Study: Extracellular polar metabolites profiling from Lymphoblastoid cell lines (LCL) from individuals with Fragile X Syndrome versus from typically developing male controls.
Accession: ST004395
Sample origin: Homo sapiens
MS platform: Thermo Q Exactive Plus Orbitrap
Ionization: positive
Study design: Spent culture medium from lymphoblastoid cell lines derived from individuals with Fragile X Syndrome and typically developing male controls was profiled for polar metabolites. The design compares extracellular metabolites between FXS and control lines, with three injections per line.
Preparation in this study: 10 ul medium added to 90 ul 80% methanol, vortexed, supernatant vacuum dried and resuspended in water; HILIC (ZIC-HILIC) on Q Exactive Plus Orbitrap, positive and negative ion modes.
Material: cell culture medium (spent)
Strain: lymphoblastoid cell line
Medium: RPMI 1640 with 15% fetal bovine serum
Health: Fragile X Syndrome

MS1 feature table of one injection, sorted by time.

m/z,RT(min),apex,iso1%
194.081,4.68,6.1e4,-
114.076,4.70,2.6e5,-
311.146,4.70,2.2e5,-
358.154,4.70,1.6e5,-
138.055,4.70,9.5e4,-
127.050,4.70,8.8e4,-
335.174,4.72,2.4e5,-
155.093,4.72,1.9e5,-
110.060,4.72,1.1e5,-
370.153,4.72,1.1e5,-
252.090,4.72,9.3e4,-
176.070,4.72,7.8e4,-
70.066,4.75,4.0e5,-
325.121,4.75,2.0e5,-
156.077,4.75,2.0e5,-
228.122,4.75,1.9e5,-
258.131,4.75,1.6e5,-
216.196,4.75,1.5e5,-
326.377,4.75,1.1e5,-
112.076,4.75,1.0e5,-
158.030,4.75,9.9e4,-
100.040,4.75,5.7e4,-
411.173,4.75,4.8e4,-
222.079,4.77,2.3e5,-
184.060,4.77,1.5e5,-
127.098,4.77,1.5e5,-
339.140,4.79,2.7e5,-
249.107,4.79,2.4e5,-
444.125,4.79,9.8e4,-
195.113,4.79,8.2e4,-
85.029,4.82,1.4e5,-
265.117,4.82,1.1e5,-
130.162,4.82,8.6e4,-
309.107,4.82,6.4e4,-
208.133,4.82,5.7e4,-
226.082,4.84,3.5e5,-
114.080,4.84,2.9e5,-
114.104,4.84,1.8e5,-
325.153,4.84,1.3e5,-
125.038,4.84,8.0e4,-
417.376,4.84,6.2e4,-
114.111,4.87,3.8e5,-
152.022,4.87,3.6e5,-
101.108,4.87,3.0e5,-
180.138,4.87,2.1e5,-
156.042,4.87,1.0e5,-
168.090,4.87,7.9e4,-
135.092,4.87,7.2e4,-
165.139,4.87,6.8e4,-
163.075,4.87,5.9e4,-
128.071,4.89,2.3e5,-
170.092,4.89,1.8e5,-
144.065,4.89,1.5e5,-
192.102,4.89,1.1e5,-
102.066,4.89,1.0e5,-
342.319,4.89,7.9e4,-
167.118,4.89,6.7e4,-
168.113,4.89,6.6e4,-
180.099,4.89,5.7e4,-
156.102,4.89,5.6e4,-
186.008,4.89,5.5e4,-
172.112,4.89,5.1e4,-
233.164,4.89,4.3e4,-
131.049,4.91,3.4e5,-
91.055,4.91,2.8e5,-
146.980,4.91,2.7e5,-
158.110,4.91,1.3e5,-
409.066,4.91,9.8e4,-
156.065,4.91,9.5e4,-
261.121,4.91,6.7e4,-
198.124,4.91,6.6e4,-
72.045,4.91,5.8e4,-
83.050,4.91,5.5e4,-
190.086,4.94,3.2e5,-
304.059,4.94,1.5e5,-
117.102,4.94,1.2e5,-
248.064,4.94,1.1e5,-
188.092,4.94,9.6e4,-
143.081,4.94,8.8e4,-
198.017,4.94,8.5e4,-
140.107,4.94,7.8e4,-
162.091,4.94,6.9e4,-
219.032,4.94,6.5e4,-
185.165,4.94,6.4e4,-
154.086,4.94,6.2e4,-
147.055,4.94,6.0e4,-
124.076,4.94,5.5e4,-
219.042,4.94,5.0e4,-
426.169,4.94,4.8e4,-
245.128,4.94,4.4e4,-
107.049,4.96,2.5e5,-
387.084,4.96,1.1e5,-
214.071,4.96,1.0e5,-
320.096,4.96,1.0e5,-
141.102,4.96,1.0e5,-
179.093,4.96,8.8e4,-
175.119,4.96,8.4e4,-
167.084,4.96,7.7e4,-
397.110,4.96,7.2e4,-
120.087,4.96,7.2e4,-
272.258,4.96,6.7e4,-
217.027,4.96,5.9e4,-
250.051,4.99,3.2e5,-
276.144,4.99,2.3e5,-
121.078,4.99,1.0e5,-
166.097,4.99,1.0e5,-
207.113,4.99,7.5e4,-
159.115,4.99,5.6e4,-
196.073,5.01,1.4e5,-
242.113,5.01,1.1e5,-
269.074,5.01,9.0e4,-
381.111,5.01,8.4e4,-
98.080,5.01,6.7e4,-
190.050,5.01,4.9e4,-
158.093,5.01,4.8e4,-
132.056,5.01,4.0e4,-
294.154,5.03,3.6e5,-
359.326,5.03,1.3e5,-
316.136,5.03,6.7e4,-
105.070,5.03,4.9e4,-
71.069,5.03,4.8e4,-
205.108,5.03,4.8e4,-
187.107,5.03,4.2e4,-
684.201,5.03,3.6e4,-
238.071,5.06,2.4e5,-
341.156,5.06,1.8e5,-
250.042,5.06,7.9e4,-
165.113,5.06,7.6e4,-
111.067,5.06,5.3e4,-
333.334,5.06,3.9e4,-
302.123,5.08,6.7e4,-
189.073,5.08,6.3e4,-
263.081,5.08,5.4e4,-
121.040,5.08,4.6e4,-
139.018,5.08,3.4e4,-
168.077,5.11,7.2e4,-
112.046,5.11,6.8e4,-
128.107,5.11,6.2e4,-
175.090,5.11,5.7e4,-
181.108,5.11,5.6e4,-
138.049,5.11,5.5e4,-
198.112,5.11,4.9e4,-
138.091,5.11,4.6e4,-
71.050,5.11,4.5e4,-
183.088,5.11,4.1e4,-
218.103,5.13,5.6e4,-
182.103,5.13,5.0e4,-
184.108,5.13,4.7e4,-
113.103,5.13,4.7e4,-
116.082,5.13,4.6e4,-
139.098,5.15,2.5e5,-
151.098,5.15,1.5e5,-
203.102,5.15,7.5e4,-
144.927,5.15,7.4e4,-
155.081,5.15,6.7e4,-
113.090,5.15,5.1e4,-
200.201,5.15,5.1e4,-
277.100,5.15,4.7e4,-
74.099,5.15,4.1e4,-
117.139,5.15,3.6e4,-
236.149,5.15,3.5e4,-
119.090,5.15,3.5e4,-
168.069,5.18,3.2e5,-
129.139,5.18,1.5e5,-
126.055,5.18,1.1e5,-
168.149,5.18,7.5e4,-
183.149,5.18,7.1e4,-
206.048,5.18,5.6e4,-
180.102,5.18,5.4e4,-
112.040,5.18,5.2e4,-
162.102,5.18,4.6e4,-
232.118,5.18,4.4e4,-
88.079,5.18,4.4e4,-
168.138,5.18,4.1e4,-
486.292,5.18,3.8e4,-
154.061,5.18,3.3e4,-
266.053,5.20,1.9e5,-
162.112,5.20,6.7e4,-
88.078,5.20,6.6e4,-
339.264,5.20,5.9e4,-
183.068,5.20,5.6e4,-
233.020,5.20,5.2e4,-
161.096,5.20,4.8e4,-
99.067,5.20,3.5e4,-
429.278,5.20,3.5e4,-
113.048,5.22,1.8e5,-
133.043,5.22,1.4e5,-
84.056,5.22,6.1e4,-
191.093,5.22,4.8e4,-
186.124,5.22,4.8e4,-
100.087,5.22,4.6e4,-
358.233,5.22,4.3e4,-
200.128,5.22,4.1e4,-
197.128,5.22,3.7e4,-
153.077,5.25,7.5e4,-
135.066,5.25,5.1e4,-
124.041,5.25,5.0e4,-
127.123,5.27,1.9e5,-
120.102,5.27,1.3e5,-
130.098,5.27,7.0e4,-
